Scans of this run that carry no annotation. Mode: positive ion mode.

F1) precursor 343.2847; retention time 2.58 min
119.0557 376
231.2445 992
243.1220 999
254.1798 253
263.9673 205
270.9973 224
297.0771 245
298.2022 555
307.1662 358
326.2730 253

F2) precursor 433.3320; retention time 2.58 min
93.0760 21
98.9843 999
149.0230 45
150.0603 22
208.9527 185
210.9499 223
273.0324 21
279.3078 21
320.9180 33
410.8970 23

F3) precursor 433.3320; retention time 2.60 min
127.1483 180
289.1651 170
318.9029 160
320.9172 999
322.0009 154
322.8594 760
370.0865 213
388.2082 248
415.1376 196
416.1544 133

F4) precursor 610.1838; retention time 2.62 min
149.0447 187
221.0842 263
239.0948 127
281.0511 144
285.0096 310
299.0617 173
355.0697 999
400.9839 106
415.0362 94
418.9944 60

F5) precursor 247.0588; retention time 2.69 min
98.9697 33
154.9918 149
172.9776 677
187.1322 39
203.0667 999
203.9956 118
205.0715 37
215.0326 28
229.1820 106
230.0673 31

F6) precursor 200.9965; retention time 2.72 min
100.9567 124
118.9673 189
133.9906 80
142.0035 214
155.0335 77
157.0269 380
159.0062 171
159.9700 999
160.0136 143
177.9804 289

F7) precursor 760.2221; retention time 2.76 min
281.0749 459
282.0127 400
283.0310 290
355.1913 244
429.1609 328
431.1617 500
503.0555 371
505.0182 999
742.3577 246
743.4309 364

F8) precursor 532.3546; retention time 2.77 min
319.1093 43
375.1724 999
431.2348 799
487.2972 278
532.3547 50

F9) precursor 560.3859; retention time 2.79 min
361.1852 162
403.3610 487
417.9475 130
431.3658 176
479.3373 235
487.3824 416
497.1968 777
515.3669 828
542.3057 999
543.4445 324

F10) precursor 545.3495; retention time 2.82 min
370.3078 27
420.4667 62
464.2996 999
482.3546 529
489.2162 53
499.0717 26
500.2443 455
501.2251 32
527.3035 349
528.2830 51

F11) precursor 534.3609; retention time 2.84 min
431.3323 27
432.3048 117
433.2802 168
487.5077 47
488.4177 437
489.3727 999

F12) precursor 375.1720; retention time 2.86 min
263.0468 477
319.1095 999
375.1722 521

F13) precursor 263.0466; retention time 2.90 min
193.1213 81
195.0744 80
199.0861 87
202.8925 115
204.2322 75
207.0593 118
217.0842 68
235.2399 92
244.1746 131
245.0889 999

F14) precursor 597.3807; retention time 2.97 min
108.0447 114
181.0268 59
227.0454 70
283.1100 154
313.1195 999
337.1544 67
369.1515 185
429.2031 55
505.1371 54
541.1699 243

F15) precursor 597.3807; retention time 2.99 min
313.0970 849
443.3038 299
505.2596 374
534.4134 268
541.3636 999
542.2842 169
552.3326 490
565.2559 333
579.3041 932
580.2234 387

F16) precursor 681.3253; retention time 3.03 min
116.9679 268
184.0724 42
195.0356 999
288.1906 57
389.2391 126
535.0902 41
642.8594 35
666.1421 147
670.0480 35
670.3668 28

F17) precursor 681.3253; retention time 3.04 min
194.9807 999
389.2816 235
496.4419 217
583.4683 73
618.0656 63
625.2076 77
636.5694 160
663.3347 703
664.4642 111
666.2416 96

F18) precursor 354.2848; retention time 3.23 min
103.0417 999
175.0224 706
309.1399 26
336.3563 78
337.2029 303

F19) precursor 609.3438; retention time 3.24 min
353.3750 29
354.9620 332
431.3187 28
486.3614 21
487.2641 258
546.4646 26
563.9582 34
590.7907 69
591.6402 272
592.3899 999

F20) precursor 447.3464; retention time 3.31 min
141.0966 624
149.1944 58
289.1320 999
307.2854 325
337.3222 146
402.3356 121
415.1866 88
429.2342 260
430.4522 101
431.2515 223

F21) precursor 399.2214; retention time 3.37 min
128.9401 98
255.0830 559
273.2380 131
299.1411 147
301.0321 43
317.0042 195
367.2553 330
368.1506 52
381.3113 52
399.2249 999

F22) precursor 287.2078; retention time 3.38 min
155.1163 134
177.0340 495
204.9514 796
220.9833 44
227.0029 286
255.1817 999
256.0454 72
269.1313 143
270.1781 87
287.2081 134

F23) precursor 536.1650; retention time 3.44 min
149.0448 533
167.0555 114
221.0841 129
223.0633 112
281.0511 838
299.0618 999
341.0175 121
344.9761 233
359.0285 151
415.0365 484

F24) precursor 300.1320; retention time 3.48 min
99.1034 85
169.0272 86
201.0158 73
212.0677 89
216.8861 71
229.0483 220
240.0999 183
241.8848 104
266.0909 344
298.1056 999

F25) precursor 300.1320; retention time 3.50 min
229.0531 177
239.2315 153
240.0963 273
254.7941 222
258.9998 826
265.1660 85
268.2053 180
282.1213 495
283.2080 999
298.1180 309

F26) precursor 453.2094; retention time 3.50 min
98.9756 118
141.0619 58
255.9660 52
268.7700 60
272.8412 54
274.9386 162
276.9331 130
292.9475 113
394.8824 56
453.2096 999

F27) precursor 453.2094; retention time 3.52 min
277.0393 600
393.0190 999
409.0078 364
409.8629 406
411.1392 809
412.0242 389
421.0027 620
430.9229 279
435.0186 293
435.9823 417

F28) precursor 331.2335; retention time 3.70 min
185.0452 999
187.0658 94
199.0632 205
256.1363 120

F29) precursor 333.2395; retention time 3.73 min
185.1221 734
186.1048 999
187.1278 629
188.2100 70
199.1566 96
200.1321 109
201.1068 98
256.1991 53
257.2023 155
258.2718 138

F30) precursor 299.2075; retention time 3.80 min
155.0239 113
184.1860 31
185.1365 37
198.0970 999
198.8990 42
210.1639 25
254.1720 22
256.2138 113
267.2490 99
281.1573 101

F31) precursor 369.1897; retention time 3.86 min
149.0455 30
184.2002 12
187.1433 20
235.1642 11
253.3060 11
299.0601 18
327.0781 282
337.1593 18
369.1890 999

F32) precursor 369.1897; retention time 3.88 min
235.1443 157
269.0886 134
281.0808 216
311.2444 159
323.9600 207
327.0911 639
328.0860 187
337.1616 999
351.2503 670
352.3354 174

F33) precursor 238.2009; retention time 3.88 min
116.9680 890
117.9713 600
133.0864 711
151.0862 999
181.1329 677
183.1497 601
196.0389 508
196.9838 505
206.0806 543
220.1295 406

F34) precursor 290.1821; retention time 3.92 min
158.9994 119
169.1513 71
213.0924 51
216.1213 108
227.1486 124
230.2393 56
245.0233 999
258.1707 293
272.3093 214
273.1125 228

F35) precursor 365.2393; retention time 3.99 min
98.0601 22
116.0706 57
130.0863 23
156.1382 46
174.1486 828
224.1027 115
232.1898 32
256.1288 999
288.1553 169

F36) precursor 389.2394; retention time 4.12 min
116.0764 21
185.0877 69
199.1310 196
243.1289 103
245.1416 24
288.1981 999
288.9649 22
314.3210 54
357.3127 76
389.2434 96

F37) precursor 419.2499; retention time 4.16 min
85.1166 31
127.0433 124
199.0867 999
275.1149 200
293.1961 72
320.1844 53
389.2788 261
401.2360 698

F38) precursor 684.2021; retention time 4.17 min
149.0447 326
221.0841 351
225.0428 298
239.0948 173
285.0095 259
299.0618 150
341.0176 715
355.0695 671
359.0284 999
429.0883 352

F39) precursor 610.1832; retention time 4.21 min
149.0449 198
221.0838 305
222.0842 135
281.0508 152
285.0095 284
286.0098 234
299.0614 159
300.0614 151
355.0695 726
356.0700 999

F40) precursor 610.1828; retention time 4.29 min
149.0448 148
221.0841 246
239.0949 132
281.0510 166
285.0095 286
299.0619 181
355.0698 999
400.9842 123
415.0369 99
418.9957 57

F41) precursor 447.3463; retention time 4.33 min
99.0314 116
141.0651 592
289.0617 999
307.1296 274
357.2265 64
402.2166 45
415.2285 123
429.1989 130
430.3091 51
431.0831 392

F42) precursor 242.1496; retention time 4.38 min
153.0686 116
165.0743 125
185.0345 322
186.8491 135
192.0896 109
196.1343 261
197.9763 506
200.0189 254
224.1284 999
225.1822 890

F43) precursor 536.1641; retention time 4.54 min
149.0448 586
167.0553 102
221.0841 135
223.0633 112
281.0511 831
299.0617 999
341.0179 105
344.9762 209
359.0282 147
415.0365 454

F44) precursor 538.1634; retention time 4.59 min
149.0448 999
151.0413 290
281.0510 731
282.0511 370
283.0482 856
299.0616 808
300.0623 381
301.0589 945
346.9741 294
417.0348 893

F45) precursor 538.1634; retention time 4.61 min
280.9526 82
281.9747 34
283.0092 110
505.0793 390
520.1266 75
521.1146 999

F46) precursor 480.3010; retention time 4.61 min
172.9590 52
209.8604 50
213.1219 162
295.1020 51
295.1766 384
350.8335 46
371.1922 999
377.3577 48
403.2211 85
463.2132 51

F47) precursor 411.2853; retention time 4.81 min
235.1493 99
281.2980 95
348.1957 96
353.2680 105
366.2258 277
367.0313 128
369.1848 385
379.3089 196
393.3017 999
394.3097 268

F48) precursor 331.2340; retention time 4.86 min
185.1138 999
187.1207 92
199.0914 186
256.1966 118

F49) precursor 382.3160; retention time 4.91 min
103.0203 999
175.0526 823
295.2060 118
301.2379 98
319.2711 353
337.1387 833
338.1283 87
346.2851 121
364.3126 942
365.3348 294

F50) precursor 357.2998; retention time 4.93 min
115.0499 458
132.9296 141
215.1785 127
227.0814 206
245.0611 999
268.2290 113
311.2136 84
312.2280 121
325.1977 206
339.1528 252

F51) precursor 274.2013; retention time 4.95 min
128.0457 326
147.1331 181
173.1206 856
186.0578 120
203.0186 999
229.0939 434
231.1179 105
242.2404 314
256.2509 263
257.2053 356

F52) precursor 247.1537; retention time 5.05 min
157.0269 144
159.0060 63
159.0405 33
161.0208 30
163.1464 29
171.0173 69
185.0210 62
201.0164 328
203.0323 999
204.0354 52

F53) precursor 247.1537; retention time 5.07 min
113.0587 93
149.0640 84
159.1018 107
161.0511 63
177.0677 113
188.9994 107
202.9695 999
204.0116 53
215.0564 52
229.1934 392

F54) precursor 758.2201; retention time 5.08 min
149.0447 999
184.0731 279
221.0844 555
225.0424 367
281.0514 711
285.0092 319
299.0618 897
341.0173 475
344.9782 334
359.0274 613

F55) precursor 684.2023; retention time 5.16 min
149.0446 326
221.0838 343
225.0428 336
239.0942 194
281.0514 162
285.0092 202
341.0175 673
355.0690 554
359.0281 999
429.0881 314

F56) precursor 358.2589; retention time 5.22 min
145.0621 246
155.0674 410
156.1392 367
282.1665 303
296.2074 264
299.2349 245
300.2258 999
314.2151 771
341.2049 671
342.2679 360

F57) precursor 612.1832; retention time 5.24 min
221.0402 43
283.0441 45
355.0139 688
356.0186 383
357.0244 999
373.0031 71
549.3264 48
579.1063 124
594.4328 87
595.2349 84

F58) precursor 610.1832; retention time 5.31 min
149.0447 181
221.0839 281
239.0945 138
266.9987 57
281.0510 170
285.0094 307
299.0617 201
355.0695 999
400.9840 124
415.0368 106

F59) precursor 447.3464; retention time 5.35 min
99.1250 128
141.0758 782
289.0635 999
307.0919 297
343.1066 66
402.1840 152
411.4397 38
429.2695 216
430.3835 72
431.1517 549

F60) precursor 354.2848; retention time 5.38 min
103.0182 999
175.0185 688
267.0180 80
291.1519 29
308.2189 37
309.1609 177
318.1879 33
319.2917 23
336.2827 165
337.2840 472

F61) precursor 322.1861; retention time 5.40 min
171.1410 28
196.2028 28
203.0638 28
259.2366 28
261.9565 36
265.0514 30
277.0961 999
286.0833 48
304.1715 350
305.1278 124

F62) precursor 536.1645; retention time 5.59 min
149.0448 558
167.0553 124
221.0840 125
223.0632 96
281.0511 762
299.0617 999
341.0178 108
344.9764 221
359.0284 151
415.0366 451

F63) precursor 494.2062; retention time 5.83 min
113.1027 56
261.2336 61
431.3051 126
448.2358 37
449.2281 999
450.0554 37
462.3246 72
475.5819 44
476.3940 205
485.2980 60

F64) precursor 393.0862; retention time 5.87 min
154.9617 107
336.9924 999
338.0972 29
361.1510 23
375.2255 59

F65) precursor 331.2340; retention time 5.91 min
185.0346 999
187.0730 94
199.0837 225
252.9270 55
254.9450 30
256.1428 131
271.2962 30
313.2371 29

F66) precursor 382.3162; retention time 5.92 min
95.0857 49
103.0755 999
106.8521 56
115.0749 50
167.8591 53
232.1176 231
240.2250 49
250.1110 151
296.8801 59
382.3149 100

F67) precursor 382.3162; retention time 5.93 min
103.0373 999
175.0689 550
266.2738 62
319.2224 106
323.1656 164
336.6834 119
337.3011 377
346.2440 57
364.3485 245
365.2236 97

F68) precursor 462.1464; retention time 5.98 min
381.2989 33
399.2285 104
417.2923 71
444.4558 110
445.1748 999

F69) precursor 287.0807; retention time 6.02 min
134.9415 42
163.1927 37
177.0076 999
187.0566 39
227.0790 125
242.0238 129
245.0873 50
255.1951 76
269.2149 204
270.1890 144

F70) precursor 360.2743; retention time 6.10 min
85.0270 402
145.0093 380
146.0447 117
181.1457 131
182.0669 160
283.2559 220
284.1496 482
301.1857 397
302.1823 999
343.1723 196

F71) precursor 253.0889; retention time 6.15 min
151.0708 53
165.1214 52
169.1295 67
195.1237 286
197.1446 151
207.1637 102
211.0286 194
217.1586 186
235.1259 999
236.1227 64

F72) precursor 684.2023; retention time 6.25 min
149.0450 322
221.0840 335
225.0429 300
239.0947 159
285.0094 245
299.0614 166
341.0179 689
355.0699 568
359.0286 999
429.0885 260

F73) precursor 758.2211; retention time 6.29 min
149.0448 740
184.0733 372
221.0841 459
225.0425 337
281.0510 817
299.0617 999
341.0177 449
355.0696 421
359.0282 857
415.0363 523

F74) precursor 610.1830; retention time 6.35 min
149.0448 164
221.0840 271
239.0947 125
266.9993 56
281.0511 170
285.0095 302
299.0617 191
355.0695 999
400.9846 115
415.0364 101

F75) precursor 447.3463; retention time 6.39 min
99.0669 172
141.0436 731
149.0719 67
289.0693 999
307.1203 344
384.2628 87
402.2569 175
429.2513 150
430.2995 90
431.0526 754

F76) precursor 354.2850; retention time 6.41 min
103.0722 999
175.0829 739
238.0686 32
267.0479 32
309.2076 95
336.3295 157
337.2447 386

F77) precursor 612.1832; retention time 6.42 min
149.0448 660
221.0839 618
281.0511 330
285.0096 816
286.0093 382
287.0073 550
299.0614 350
355.0700 573
356.0712 304
357.0671 999

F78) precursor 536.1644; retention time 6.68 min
149.0448 590
167.0554 121
221.0842 120
223.0634 114
281.0512 802
299.0618 999
341.0179 107
344.9763 286
359.0286 143
415.0367 387

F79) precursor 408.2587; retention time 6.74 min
99.0406 149
111.1141 156
251.0591 153
259.1490 144
278.1852 126
345.2165 646
350.3557 134
363.1599 945
390.1959 999
391.2571 198

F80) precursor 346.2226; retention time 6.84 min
112.9956 714
283.0902 121
286.2643 45
288.0336 28
301.0693 999
304.1988 49
311.1732 21
318.2296 22
328.2108 123
329.2733 121

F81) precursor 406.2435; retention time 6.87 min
276.1729 548
325.2060 205
329.2726 149
332.3986 166
343.1153 657
346.2712 168
361.2509 704
374.2380 188
388.2566 999
389.1747 354

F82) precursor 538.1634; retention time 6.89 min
281.0900 78
282.0949 57
283.1511 104
493.2802 48
505.1323 418
520.1701 77
521.1722 999

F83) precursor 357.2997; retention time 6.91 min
113.0920 204
114.9595 455
133.0628 223
227.1356 140
245.1037 999
257.0170 87
294.1698 104
312.1805 311
339.1777 222
340.2015 136

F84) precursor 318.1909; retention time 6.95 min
113.0140 219
255.2509 33
260.1360 24
273.2353 52
300.2476 106
301.1776 999

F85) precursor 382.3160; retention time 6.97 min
103.0456 999
175.0346 503
295.2970 32
319.2328 66
325.1420 28
337.1414 405
338.1620 30
350.2931 56
364.3286 200
365.2623 111

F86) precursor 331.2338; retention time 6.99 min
185.0504 999
187.1471 96
199.0627 228
252.9372 107
254.9407 71
256.1290 124
271.3090 72
286.1318 21
313.1330 58

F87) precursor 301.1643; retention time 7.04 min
198.1861 30
232.9771 30
240.2318 999
269.1271 35
274.0296 35
283.0770 79
283.1644 42
283.2037 66
284.0891 49
285.9789 33

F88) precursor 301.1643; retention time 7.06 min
240.2146 999
241.0181 133
243.0726 68
256.1782 220
256.9976 106
260.1008 261
265.2947 80
269.1654 98
283.0812 599
284.1695 261

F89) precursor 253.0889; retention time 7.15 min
176.9802 62
179.1385 50
193.0582 67
195.0295 237
197.1647 65
207.1706 116
211.0213 372
211.9048 64
217.1989 265
235.1393 999

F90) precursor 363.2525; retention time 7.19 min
99.0917 418
148.9889 256
247.0451 999
265.2220 225
289.1859 82
318.2121 68
322.1559 52
331.2990 82
345.2192 361
346.1220 151

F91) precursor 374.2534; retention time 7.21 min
99.0916 88
293.2414 89
295.1770 88
297.3144 146
311.2080 999
314.2758 135
329.1320 975
332.8511 80
356.3008 310
357.2380 409

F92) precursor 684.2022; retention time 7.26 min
149.0449 316
221.0842 350
225.0427 305
239.0942 184
285.0097 215
299.0617 145
341.0179 684
355.0695 519
359.0284 999
429.0877 243

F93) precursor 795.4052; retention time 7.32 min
185.1482 109
187.0803 135
199.1353 46
331.2698 999
609.4283 31
610.6313 41
663.4004 61
680.5275 53
708.1984 53
777.4619 94

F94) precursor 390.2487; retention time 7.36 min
165.1159 85
169.1902 118
259.2578 93
260.2776 98
327.1632 579
330.1567 238
345.2039 999
345.8088 89
372.2770 450
373.1930 355

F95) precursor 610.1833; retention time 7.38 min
149.0448 174
221.0841 292
239.0948 131
281.0511 163
285.0095 293
299.0617 189
355.0697 999
400.9844 120
415.0364 97
418.9953 64

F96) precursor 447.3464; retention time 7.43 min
85.0975 156
141.0498 677
287.9739 60
289.1144 999
307.1548 364
402.4256 76
429.2255 162
430.2316 93
431.0693 731
438.9102 64

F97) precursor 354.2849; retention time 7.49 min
103.0397 999
163.1786 25
175.0733 806
255.1975 33
267.1252 45
309.2367 79
319.2654 21
336.2269 98
337.2314 372

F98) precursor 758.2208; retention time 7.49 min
149.0448 875
184.0724 381
221.0836 449
225.0434 326
281.0508 825
299.0615 999
341.0178 460
355.0699 511
359.0287 864
415.0365 592

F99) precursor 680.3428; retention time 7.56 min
110.0967 35
116.0705 55
141.1385 32
147.1127 48
185.1282 124
187.1440 371
216.1705 999
548.2532 92
680.3429 526

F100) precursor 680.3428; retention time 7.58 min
187.1001 197
216.1229 372
217.0904 25
495.5074 127
548.2940 999
549.3508 157
635.0489 23
648.3687 109
649.5121 28
662.5131 137

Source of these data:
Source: Mus musculus
MS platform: LTQ Orbitrap Velos Pro
Run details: method: lipidomics LC-MS/MS positive mode, LTQ Orbitrap Velos Pro; time: 1 days; material: lung
Title: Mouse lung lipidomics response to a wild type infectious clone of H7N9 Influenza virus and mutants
